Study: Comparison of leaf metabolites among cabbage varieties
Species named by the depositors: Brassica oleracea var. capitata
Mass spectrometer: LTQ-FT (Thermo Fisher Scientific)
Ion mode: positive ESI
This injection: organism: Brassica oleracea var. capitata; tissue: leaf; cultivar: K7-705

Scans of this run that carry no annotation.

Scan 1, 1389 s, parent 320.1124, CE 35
very strong (above 50% of base peak): [242.157, 260.041, 302.107]
strong (15-50%): [130.157]
medium (4-15%): [254.100, 272.081, 284.170]
weak (below 4%): [270.198]

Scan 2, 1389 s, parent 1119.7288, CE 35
very strong (above 50% of base peak): [688.674, 939.217, 957.084, 1088.494]
strong (15-50%): [530.120, 722.420, 901.204, 948.220, 978.962, 987.579, 1055.152, 1065.073]
medium (4-15%): [1102.438]

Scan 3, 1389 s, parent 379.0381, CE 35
very strong (above 50% of base peak): [310.954]
strong (15-50%): [310.050]

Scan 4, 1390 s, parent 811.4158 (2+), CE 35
very strong (above 50% of base peak): [680.173, 736.431, 737.119]
strong (15-50%): [666.475, 681.006, 722.766, 788.632, 1164.557, 1165.582]
medium (4-15%): [787.889, 793.179, 1065.480, 1066.515, 1222.559]

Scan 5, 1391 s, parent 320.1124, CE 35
very strong (above 50% of base peak): [242.121, 260.096, 302.105]
strong (15-50%): [130.126]
medium (4-15%): [254.088, 272.147, 284.031]

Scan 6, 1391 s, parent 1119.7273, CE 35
very strong (above 50% of base peak): [1101.096]
strong (15-50%): [708.794, 818.556, 828.451, 856.439, 945.740, 957.369, 967.952, 1055.724, 1091.497, 1104.911]
medium (4-15%): [772.278, 911.536, 962.733]

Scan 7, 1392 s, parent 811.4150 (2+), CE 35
very strong (above 50% of base peak): [736.720]
strong (15-50%): [680.121, 737.484, 788.242, 1165.505]
medium (4-15%): [666.211, 681.013, 722.794, 789.100, 793.553, 802.016, 1065.524, 1164.464, 1222.619]

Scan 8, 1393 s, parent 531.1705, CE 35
very strong (above 50% of base peak): [207.189, 369.003]
strong (15-50%): [351.089]
medium (4-15%): [175.042]
weak (below 4%): [225.045]

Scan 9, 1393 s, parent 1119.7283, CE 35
very strong (above 50% of base peak): [572.499, 586.547, 709.261, 956.306, 1061.413, 1091.841, 1092.581, 1101.205]
strong (15-50%): [925.591, 1055.336]

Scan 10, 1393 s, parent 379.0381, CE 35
very strong (above 50% of base peak): [310.966]
strong (15-50%): [309.958]

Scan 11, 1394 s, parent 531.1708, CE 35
very strong (above 50% of base peak): [207.097, 368.999]
strong (15-50%): [175.109, 351.080]
weak (below 4%): [291.202]

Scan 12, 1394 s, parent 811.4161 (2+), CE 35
very strong (above 50% of base peak): [736.662]
strong (15-50%): [680.111, 737.470, 788.184, 1164.567]
medium (4-15%): [665.813, 666.415, 680.922, 722.647, 723.440, 793.309, 1065.467, 1165.542, 1222.557]

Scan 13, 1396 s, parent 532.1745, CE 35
very strong (above 50% of base peak): [207.127, 208.158, 369.058, 370.053]
strong (15-50%): [351.044, 352.041]
medium (4-15%): [175.116, 176.189]
weak (below 4%): [292.072]

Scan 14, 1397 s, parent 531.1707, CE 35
very strong (above 50% of base peak): [207.094, 368.977]
strong (15-50%): [175.113, 351.145]
weak (below 4%): [225.101, 291.137]

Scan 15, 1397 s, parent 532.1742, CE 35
very strong (above 50% of base peak): [207.066, 208.090, 370.135]
strong (15-50%): [352.122, 369.059]
medium (4-15%): [175.170, 176.062, 351.249]
weak (below 4%): [225.060, 292.083]

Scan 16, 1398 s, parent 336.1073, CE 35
very strong (above 50% of base peak): [160.096]

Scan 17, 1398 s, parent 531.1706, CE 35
very strong (above 50% of base peak): [207.068, 369.056]
strong (15-50%): [175.038, 351.062]
weak (below 4%): [225.070, 291.140]

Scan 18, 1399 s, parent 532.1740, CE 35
very strong (above 50% of base peak): [207.107, 208.115, 369.059, 370.032]
strong (15-50%): [351.258, 352.117]
medium (4-15%): [175.119, 176.126]
weak (below 4%): [225.122, 292.106]

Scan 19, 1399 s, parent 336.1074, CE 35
very strong (above 50% of base peak): [160.078]
weak (below 4%): [132.091]

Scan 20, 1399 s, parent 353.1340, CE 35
very strong (above 50% of base peak): [336.099]
medium (4-15%): [335.241]

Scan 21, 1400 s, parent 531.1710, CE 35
very strong (above 50% of base peak): [207.165, 369.060]
strong (15-50%): [351.125]
medium (4-15%): [175.146]
weak (below 4%): [291.145]

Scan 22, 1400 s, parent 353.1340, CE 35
very strong (above 50% of base peak): [335.284, 336.074]
medium (4-15%): [129.106, 307.232, 308.059, 337.896]
weak (below 4%): [190.947, 207.102, 209.039, 279.213]

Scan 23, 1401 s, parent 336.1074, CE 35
very strong (above 50% of base peak): [160.132]

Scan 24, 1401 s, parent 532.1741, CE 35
very strong (above 50% of base peak): [207.079, 208.091, 370.060]
strong (15-50%): [352.164, 369.026]
medium (4-15%): [175.023, 176.100, 351.095]
weak (below 4%): [292.133]

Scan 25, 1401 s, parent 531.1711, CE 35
very strong (above 50% of base peak): [207.075, 369.078]
strong (15-50%): [175.128, 351.109]
weak (below 4%): [225.074, 291.207]

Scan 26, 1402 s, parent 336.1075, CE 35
very strong (above 50% of base peak): [160.051]

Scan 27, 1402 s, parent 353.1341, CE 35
very strong (above 50% of base peak): [336.066]

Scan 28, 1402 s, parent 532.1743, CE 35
very strong (above 50% of base peak): [207.053, 208.128, 370.027]
strong (15-50%): [352.129, 369.158]
medium (4-15%): [175.126, 176.090, 351.142]
weak (below 4%): [292.167]

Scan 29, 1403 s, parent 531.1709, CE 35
very strong (above 50% of base peak): [207.183, 369.010]
strong (15-50%): [351.077]
medium (4-15%): [175.089]
weak (below 4%): [225.139, 291.086]

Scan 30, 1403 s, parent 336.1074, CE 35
very strong (above 50% of base peak): [160.127]
weak (below 4%): [132.149]
